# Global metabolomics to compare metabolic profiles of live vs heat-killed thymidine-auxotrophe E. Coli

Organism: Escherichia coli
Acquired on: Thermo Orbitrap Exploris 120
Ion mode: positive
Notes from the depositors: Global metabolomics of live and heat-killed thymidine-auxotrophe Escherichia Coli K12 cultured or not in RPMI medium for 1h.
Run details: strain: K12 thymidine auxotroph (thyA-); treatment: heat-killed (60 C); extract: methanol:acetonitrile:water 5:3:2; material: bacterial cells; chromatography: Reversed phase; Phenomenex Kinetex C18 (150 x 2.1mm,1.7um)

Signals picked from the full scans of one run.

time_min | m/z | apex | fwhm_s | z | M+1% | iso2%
2.12 | 297.242 | 8.6e4 | 9 | - | - | -
2.12 | 567.257 | 6.8e4 | 1 | - | - | -
2.12 | 249.206 | 5.8e4 | 2 | - | - | -
2.12 | 130.098 | 5.1e4 | 2 | - | - | -
2.12 | 452.261 | 5.5e5 | 4 | - | - | -
2.12 | 508.197 | 2.5e5 | 5 | - | - | -
2.12 | 295.190 | 2.1e5 | 2 | - | - | -
2.12 | 393.298 | 1.6e5 | 5 | - | - | -
2.12 | 247.087 | 1.4e5 | 1 | - | - | -
2.12 | 506.197 | 1.2e5 | 5 | - | - | -
2.12 | 457.205 | 1.0e5 | 2 | - | - | -
2.12 | 300.290 | 9.5e4 | 1 | - | - | -
2.12 | 703.508 | 6.4e4 | 5 | - | - | -
2.12 | 205.017 | 5.3e4 | 2 | - | - | -
2.12 | 255.196 | 4.4e4 | 3 | - | - | -
2.12 | 576.185 | 4.1e4 | 3 | - | - | -
2.12 | 477.268 | 4.0e4 | 2 | - | - | -
2.13 | 451.173 | 5.9e5 | 2 | 1 | 26 | 16
2.13 | 402.358 | 3.2e5 | 2 | 1 | 37 | -
2.13 | 505.353 | 2.3e5 | 2 | 2 | 52 | -
2.13 | 692.523 | 1.4e5 | 5 | - | - | -
2.13 | 507.831 | 8.6e4 | 1 | - | - | -
2.13 | 948.515 | 7.6e4 | 4 | - | - | -
2.13 | 252.604 | 6.8e4 | 3 | - | - | -
2.13 | 969.494 | 6.8e4 | 4 | - | - | -
2.13 | 237.221 | 6.7e4 | 4 | - | - | -
2.13 | 351.214 | 6.7e4 | 4 | - | - | -
2.13 | 321.240 | 6.1e4 | 11 | - | - | -
2.13 | 429.191 | 4.1e5 | 2 | 1 | 30 | -
2.13 | 423.178 | 4.0e5 | 2 | 1 | 29 | -
2.13 | 730.539 | 3.4e5 | 16 | - | - | -
2.13 | 446.254 | 3.3e5 | 2 | 1 | 38 | -
2.13 | 407.146 | 3.0e5 | 3 | - | - | -
2.13 | 483.340 | 2.6e5 | 2 | 2 | 79 | -
2.13 | 365.172 | 2.3e5 | 2 | 1 | 31 | -
2.13 | 463.804 | 1.9e5 | 2 | 2 | 38 | -
2.13 | 253.264 | 1.7e5 | 6 | - | - | -
2.13 | 751.346 | 1.6e5 | 2 | 1 | 75 | -
2.13 | 485.818 | 1.1e5 | 2 | - | - | -
2.13 | 497.228 | 9.8e4 | 2 | - | - | -
2.13 | 378.212 | 9.8e4 | 1 | - | - | -
2.13 | 383.259 | 9.4e4 | 4 | - | - | -
2.13 | 481.220 | 8.9e4 | 2 | - | - | -
2.13 | 720.545 | 8.1e4 | 11 | - | - | -
2.13 | 335.219 | 7.6e4 | 5 | - | - | -
2.13 | 381.243 | 7.2e4 | 6 | - | - | -
2.13 | 270.316 | 4.8e4 | 1 | - | - | -
2.13 | 610.184 | 3.8e4 | 2 | - | - | -
2.14 | 131.534 | 6.0e5 | 5 | - | - | -
2.14 | 461.327 | 4.4e5 | 1 | 2 | 45 | -
2.14 | 201.185 | 2.5e5 | 2 | - | - | -
2.14 | 112.520 | 1.5e5 | 4 | - | - | -
2.14 | 716.523 | 1.2e5 | 11 | - | - | -
2.14 | 514.244 | 1.0e5 | 1 | - | - | -
2.14 | 247.096 | 8.6e4 | 2 | - | - | -
2.14 | 742.651 | 8.3e4 | 4 | - | - | -
2.14 | 114.017 | 8.2e4 | 1 | - | - | -
2.14 | 837.346 | 7.0e4 | 2 | - | - | -
2.14 | 479.205 | 6.5e4 | 3 | - | - | -
2.14 | 280.264 | 5.9e4 | 4 | - | - | -
2.14 | 307.771 | 5.6e4 | 2 | - | - | -
2.14 | 277.177 | 5.3e4 | 2 | - | - | -
2.14 | 333.204 | 5.0e4 | 3 | - | - | -
2.14 | 263.080 | 4.9e4 | 2 | - | - | -
2.14 | 383.168 | 4.7e4 | 4 | - | - | -
2.14 | 797.342 | 7.8e5 | 2 | 1 | 20 | -
2.14 | 439.314 | 2.9e5 | 2 | 2 | 40 | -
2.14 | 413.288 | 2.6e5 | 2 | 1 | 32 | -
2.14 | 88.371 | 2.5e5 | 2 | - | - | -
2.14 | 860.432 | 2.3e5 | 4 | - | - | -
2.14 | 441.792 | 2.3e5 | 2 | 2 | 42 | -
2.14 | 791.384 | 2.0e5 | 1 | - | - | -
2.14 | 253.103 | 1.0e5 | 4 | - | - | -
2.14 | 131.070 | 9.5e4 | 2 | - | - | -
2.14 | 574.184 | 7.8e4 | 6 | - | - | -
2.14 | 519.199 | 5.9e4 | 1 | - | - | -
2.14 | 735.662 | 5.1e4 | 2 | - | - | -
2.15 | 434.267 | 7.6e5 | 2 | 1 | 19 | -
2.15 | 496.304 | 6.7e5 | 2 | 1 | 27 | -
2.15 | 381.330 | 2.8e5 | 18 | - | - | -
2.15 | 417.301 | 2.6e5 | 2 | 2 | 43 | -
2.15 | 100.395 | 1.7e5 | 3 | - | - | -
2.15 | 419.779 | 1.4e5 | 3 | - | - | -
2.15 | 276.113 | 1.4e5 | 4 | 2 | 55 | -
2.15 | 420.280 | 1.2e5 | 2 | - | - | -
2.15 | 295.629 | 1.2e5 | 5 | - | - | -
2.15 | 495.236 | 1.2e5 | 3 | - | - | -
2.15 | 137.133 | 8.9e4 | 2 | - | - | -
2.15 | 490.280 | 8.8e4 | 4 | - | - | -
2.15 | 422.257 | 7.7e4 | 1 | - | - | -
2.15 | 959.469 | 6.4e4 | 2 | - | - | -
2.15 | 100.506 | 6.3e4 | 3 | - | - | -
2.15 | 428.374 | 6.3e4 | 4 | - | - | -
2.15 | 319.224 | 6.2e4 | 3 | - | - | -
2.15 | 509.200 | 5.0e4 | 3 | - | - | -
2.15 | 664.492 | 4.2e4 | 3 | - | - | -
2.15 | 271.983 | 4.1e4 | 2 | - | - | -
2.15 | 253.216 | 3.7e4 | 2 | - | - | -
2.15 | 253.602 | 7.5e5 | 4 | 2 | 23 | -
2.15 | 925.530 | 6.5e5 | 4 | 1 | 57 | 18
2.15 | 254.602 | 4.8e5 | 2 | 2 | 25 | -
2.15 | 275.115 | 3.1e5 | 5 | 2 | 30 | -
2.15 | 113.070 | 3.1e5 | 4 | - | - | -
2.15 | 479.237 | 2.8e5 | 2 | 2 | 65 | -
2.15 | 816.569 | 2.4e5 | 1 | 1 | 35 | -
2.15 | 274.115 | 2.3e5 | 4 | 2 | 19 | -
2.15 | 480.237 | 2.1e5 | 2 | 2 | 58 | -
2.15 | 255.600 | 1.9e5 | 3 | - | - | -
2.15 | 110.522 | 1.9e5 | 4 | - | - | -
2.15 | 478.322 | 1.5e5 | 1 | - | - | -
2.15 | 250.119 | 1.4e5 | 1 | - | - | -
2.15 | 397.765 | 1.3e5 | 2 | - | - | -
2.15 | 547.200 | 1.2e5 | 5 | - | - | -
2.15 | 183.174 | 9.9e4 | 6 | - | - | -
2.15 | 548.495 | 9.4e4 | 5 | - | - | -
2.15 | 294.628 | 8.0e4 | 2 | - | - | -
2.15 | 113.321 | 7.7e4 | 4 | - | - | -
2.15 | 936.520 | 7.3e4 | 3 | 2 | 80 | -
2.15 | 370.368 | 6.7e4 | 1 | - | - | -
2.15 | 431.217 | 6.4e4 | 2 | - | - | -
2.15 | 641.330 | 5.9e4 | 8 | - | - | -
2.15 | 931.509 | 5.6e4 | 2 | - | - | -
2.15 | 301.075 | 4.9e4 | 2 | - | - | -
2.15 | 183.138 | 4.6e4 | 2 | - | - | -
2.16 | 99.056 | 6.5e5 | 1 | - | - | -
2.16 | 772.542 | 3.1e5 | 2 | 1 | 47 | -
2.16 | 777.497 | 9.6e4 | 2 | - | - | -
2.16 | 740.644 | 9.5e4 | 12 | - | - | -
2.16 | 395.288 | 7.0e4 | 2 | - | - | -
2.16 | 283.175 | 5.4e4 | 3 | - | - | -
2.16 | 498.248 | 5.3e4 | 3 | - | - | -
2.16 | 605.360 | 5.2e4 | 3 | - | - | -
2.16 | 728.516 | 4.8e5 | 2 | 1 | 38 | -
2.16 | 212.201 | 2.4e5 | 2 | - | - | -
2.16 | 947.512 | 1.7e5 | 4 | - | - | -
2.16 | 363.157 | 1.7e5 | 2 | 1 | 26 | -
2.16 | 509.228 | 1.7e5 | 3 | - | - | -
2.16 | 733.471 | 1.4e5 | 2 | 1 | 40 | -
2.16 | 926.031 | 1.0e5 | 3 | - | - | -
2.16 | 463.173 | 9.6e5 | 2 | 1 | 25 | -
2.16 | 441.191 | 5.3e5 | 2 | 1 | 31 | -
2.16 | 684.490 | 5.2e5 | 2 | 1 | 36 | -
2.16 | 502.244 | 2.8e5 | 3 | 1 | 33 | -
2.16 | 689.445 | 1.8e5 | 2 | 1 | 52 | -
2.16 | 430.186 | 1.1e5 | 1 | - | - | -
2.16 | 707.532 | 9.8e4 | 12 | - | - | -
2.16 | 371.185 | 9.6e4 | 1 | - | - | -
2.16 | 388.212 | 9.2e4 | 3 | - | - | -
2.16 | 416.243 | 8.5e4 | 2 | - | - | -
2.16 | 479.147 | 7.8e4 | 2 | - | - | -
2.17 | 640.464 | 6.5e5 | 2 | 1 | 36 | 9
2.17 | 507.199 | 3.0e5 | 2 | - | - | -
2.17 | 564.229 | 2.8e5 | 6 | - | - | -
2.17 | 645.419 | 2.4e5 | 2 | 1 | 35 | -
2.17 | 681.495 | 1.1e5 | 2 | - | - | -
2.17 | 393.167 | 7.4e4 | 2 | - | - | -
2.17 | 193.145 | 6.3e4 | 3 | - | - | -
2.17 | 494.287 | 4.0e4 | 1 | - | - | -
2.17 | 596.437 | 6.3e5 | 2 | 1 | 35 | 7
2.17 | 530.275 | 1.9e5 | 2 | 1 | 28 | -
2.17 | 465.189 | 1.0e5 | 2 | - | - | -
2.17 | 478.293 | 7.0e4 | 6 | - | - | -
2.17 | 485.218 | 5.3e4 | 1 | - | - | -
2.17 | 785.506 | 5.3e4 | 1 | - | - | -
2.18 | 402.228 | 7.0e5 | 2 | - | - | -
2.18 | 765.325 | 4.2e5 | 1 | 1 | 48 | -
2.18 | 288.253 | 2.9e5 | 2 | - | - | -
2.18 | 601.393 | 2.6e5 | 2 | 1 | 31 | -
2.18 | 557.366 | 2.4e5 | 2 | 1 | 35 | -
2.18 | 357.170 | 2.2e5 | 2 | 1 | 23 | -
2.18 | 395.126 | 2.0e5 | 2 | - | - | -
2.18 | 460.233 | 1.8e5 | 2 | - | - | -
2.18 | 138.103 | 1.2e5 | 4 | - | - | -
2.18 | 191.143 | 1.1e5 | 2 | - | - | -
2.18 | 488.265 | 1.1e5 | 2 | - | - | -
2.18 | 735.315 | 8.7e4 | 1 | - | - | -
2.18 | 255.123 | 7.8e4 | 2 | - | - | -
2.18 | 401.238 | 6.2e4 | 4 | - | - | -
2.18 | 117.066 | 5.7e4 | 4 | - | - | -
2.18 | 257.115 | 4.5e4 | 2 | - | - | -
2.18 | 552.411 | 6.6e5 | 2 | 1 | 31 | 7
2.18 | 508.385 | 5.6e5 | 2 | 1 | 34 | -
2.18 | 122.071 | 2.0e5 | 2 | - | - | -
2.18 | 235.096 | 1.8e5 | 2 | - | - | -
2.18 | 183.080 | 1.3e5 | 2 | - | - | -
2.18 | 98.071 | 1.2e5 | 4 | - | - | -
2.18 | 123.079 | 1.1e5 | 2 | - | - | -
2.18 | 337.235 | 9.8e4 | 6 | - | - | -
2.18 | 96.056 | 6.6e4 | 3 | - | - | -
2.18 | 96.068 | 5.8e4 | 1 | - | - | -
2.18 | 681.997 | 4.8e4 | 4 | - | - | -
2.19 | 464.358 | 4.8e5 | 2 | 1 | 26 | -
2.19 | 497.245 | 2.6e5 | 6 | - | - | -
2.19 | 513.340 | 2.0e5 | 2 | 1 | 26 | -
2.19 | 657.325 | 1.8e5 | 4 | 1 | 45 | -
2.19 | 469.314 | 1.7e5 | 2 | - | - | -
2.19 | 632.216 | 1.3e5 | 5 | - | - | -
2.19 | 376.306 | 1.2e5 | 2 | - | - | -
2.19 | 372.347 | 1.2e5 | 3 | - | - | -
2.19 | 138.066 | 1.1e5 | 5 | - | - | -
